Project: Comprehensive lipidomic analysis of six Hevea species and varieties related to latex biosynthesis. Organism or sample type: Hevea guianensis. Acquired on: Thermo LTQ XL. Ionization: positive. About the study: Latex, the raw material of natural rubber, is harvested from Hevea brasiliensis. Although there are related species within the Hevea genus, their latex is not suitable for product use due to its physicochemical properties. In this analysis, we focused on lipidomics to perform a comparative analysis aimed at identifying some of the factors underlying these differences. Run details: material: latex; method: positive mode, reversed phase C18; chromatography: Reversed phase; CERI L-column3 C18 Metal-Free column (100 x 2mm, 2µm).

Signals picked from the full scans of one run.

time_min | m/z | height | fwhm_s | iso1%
28.97 | 223.1 | 7.8e3 | 219 | -
28.97 | 299.1 | 6.5e3 | 397 | -
28.97 | 763.3 | 6.1e3 | 174 | -
29.04 | 697.2 | 1.7e4 | 275 | -
29.04 | 1409.4 | 1.7e4 | 16 | -
29.04 | 716.2 | 1.2e4 | 267 | -
29.04 | 595.2 | 1.1e4 | 263 | -
29.04 | 789.2 | 8.4e3 | 178 | -
29.04 | 281.1 | 7.3e3 | 56 | -
29.04 | 359.0 | 5.9e3 | 182 | -
29.11 | 1363.2 | 4.0e4 | 16 | -
29.11 | 1445.9 | 2.1e4 | 12 | -
29.11 | 1101.0 | 1.7e4 | 12 | -
29.11 | 1447.9 | 1.1e4 | 12 | -
29.11 | 936.9 | 1.1e4 | 32 | 87
29.11 | 1544.4 | 9.9e3 | 40 | -
29.11 | 1095.3 | 7.7e3 | 146 | 77
29.11 | 445.1 | 6.1e3 | 121 | -
29.17 | 1032.9 | 6.9e4 | 16 | 73
29.17 | 1365.2 | 4.5e4 | 16 | 89
29.17 | 1006.9 | 4.1e4 | 16 | 60
29.17 | 1060.9 | 2.6e4 | 12 | -
29.17 | 1384.4 | 2.1e4 | 16 | -
29.17 | 1582.9 | 2.1e4 | 20 | -
29.17 | 1384.9 | 2.0e4 | 16 | -
29.17 | 1484.9 | 1.9e4 | 12 | -
29.17 | 1482.9 | 1.9e4 | 12 | -
29.17 | 1545.9 | 1.5e4 | 16 | -
29.17 | 1393.2 | 1.3e4 | 16 | 67
29.17 | 1581.5 | 1.2e4 | 44 | 99
29.17 | 1584.4 | 8.9e3 | 32 | -
29.17 | 664.5 | 7.6e3 | 73 | -
29.24 | 1003.3 | 3.2e4 | 40 | 74
29.24 | 1520.9 | 1.9e4 | 12 | -
29.24 | 927.2 | 1.5e4 | 190 | 62
29.24 | 1519.4 | 1.5e4 | 24 | -
29.24 | 1556.4 | 1.4e4 | 16 | 137
29.24 | 1422.4 | 1.4e4 | 16 | -
29.24 | 1259.6 | 1.3e4 | 211 | -
29.24 | 1457.4 | 1.2e4 | 16 | -
29.24 | 1285.4 | 7.7e3 | 16 | -
29.31 | 883.3 | 3.3e4 | 174 | -
29.31 | 1496.4 | 2.4e4 | 16 | 59
29.31 | 1457.9 | 2.1e4 | 20 | 113
29.31 | 1458.4 | 1.9e4 | 28 | 113
29.31 | 1556.9 | 1.9e4 | 20 | -
29.31 | 1594.0 | 1.8e4 | 16 | 156
29.31 | 1494.4 | 1.4e4 | 16 | -
29.31 | 746.3 | 5.9e3 | 158 | -
29.31 | 221.1 | 5.7e3 | 36 | -
29.37 | 1532.4 | 2.9e4 | 12 | 53
29.37 | 1532.9 | 2.3e4 | 24 | 58
29.37 | 1494.9 | 2.1e4 | 16 | 98
29.37 | 1594.5 | 2.1e4 | 16 | 104
29.37 | 1433.9 | 1.1e4 | 16 | -
29.37 | 975.3 | 8.3e3 | 89 | 75
29.44 | 1431.3 | 2.9e4 | 16 | -
29.44 | 1433.3 | 2.2e4 | 20 | 66
29.44 | 1570.4 | 2.1e4 | 12 | 55
29.44 | 1470.4 | 9.5e3 | 24 | -
29.44 | 341.1 | 8.4e3 | 121 | -
29.44 | 964.9 | 7.1e3 | 32 | -
29.44 | 349.2 | 6.6e3 | 120 | -
29.44 | 793.2 | 6.5e3 | 145 | -
29.51 | 1034.9 | 3.0e4 | 36 | 79
29.51 | 1170.1 | 1.5e4 | 20 | 52
29.51 | 1063.0 | 8.1e3 | 44 | -
29.51 | 1499.9 | 7.7e3 | 24 | -
29.51 | 1461.3 | 7.7e3 | 20 | -
29.51 | 1508.5 | 6.4e3 | 20 | -
29.57 | 1005.3 | 9.7e3 | 121 | -
29.57 | 209.1 | 6.5e3 | 81 | -
29.57 | 249.1 | 6.1e3 | 203 | -
29.57 | 503.1 | 5.8e3 | 57 | -
29.64 | 1081.3 | 6.0e3 | 109 | -
29.64 | 532.3 | 5.8e3 | 53 | -
29.77 | 1499.3 | 2.2e4 | 16 | 99
29.98 | 413.3 | 2.7e4 | 61 | 23
29.98 | 883.3 | 2.4e4 | 57 | -
29.98 | 1249.2 | 9.6e3 | 28 | 78
29.98 | 1247.1 | 6.4e3 | 24 | -
30.05 | 1010.5 | 1.8e4 | 254 | -
30.05 | 1597.4 | 6.7e3 | 16 | -
30.05 | 341.1 | 6.0e3 | 24 | -
30.11 | 1569.4 | 1.3e4 | 16 | -
30.11 | 249.1 | 6.8e3 | 40 | -
30.11 | 664.5 | 6.2e3 | 81 | -
30.31 | 1260.6 | 5.8e3 | 53 | -
30.52 | 698.2 | 8.0e3 | 164 | -
30.65 | 792.2 | 1.6e4 | 29 | -
30.79 | 341.1 | 7.0e3 | 30 | -
30.86 | 905.2 | 5.6e3 | 29 | -
30.89 | 705.6 | 9.2e3 | 36 | 54
30.93 | 767.3 | 5.7e3 | 27 | -
31.04 | 813.2 | 7.0e3 | 39 | -
31.04 | 883.3 | 6.2e3 | 12 | -
31.12 | 519.2 | 1.1e4 | 27 | 33
31.18 | 663.5 | 2.9e4 | 4 | 42
31.18 | 699.6 | 9.3e3 | 6 | -
31.18 | 708.5 | 9.3e3 | 7 | -
31.26 | 355.1 | 7.0e3 | 14 | -
31.26 | 226.9 | 6.6e3 | 15 | -
31.28 | 519.2 | 9.3e3 | 12 | -
31.28 | 341.1 | 5.7e3 | 9 | -
31.42 | 519.2 | 6.8e3 | 4 | -
31.45 | 341.1 | 5.5e3 | 12 | -
31.50 | 468.8 | 4.7e4 | 5 | 13
31.50 | 408.8 | 2.3e4 | 7 | -
31.50 | 513.8 | 2.0e4 | 7 | -
31.50 | 573.9 | 1.1e4 | 10 | -
31.50 | 404.8 | 9.9e3 | 10 | -
31.50 | 363.8 | 9.8e3 | 9 | -
31.50 | 481.9 | 9.7e3 | 9 | -
31.50 | 449.8 | 9.0e3 | 11 | -
31.50 | 466.8 | 8.7e3 | 10 | -
31.50 | 379.0 | 7.3e3 | 10 | -
31.50 | 359.8 | 5.8e3 | 11 | -
31.50 | 429.1 | 5.5e3 | 22 | -
31.55 | 519.2 | 5.9e3 | 7 | -
31.63 | 408.8 | 9.6e3 | 6 | -
31.63 | 355.1 | 7.0e3 | 22 | -
31.79 | 341.1 | 5.6e3 | 10 | -
31.80 | 355.1 | 6.2e3 | 17 | -
31.85 | 519.2 | 5.6e3 | 28 | -
31.95 | 341.1 | 5.7e3 | 8 | -
32.48 | 341.1 | 5.7e3 | 11 | -
32.60 | 355.1 | 7.8e3 | 56 | -
33.69 | 355.1 | 6.5e3 | 52 | -
33.90 | 355.1 | 6.3e3 | 10 | -
34.29 | 355.1 | 6.2e3 | 26 | -
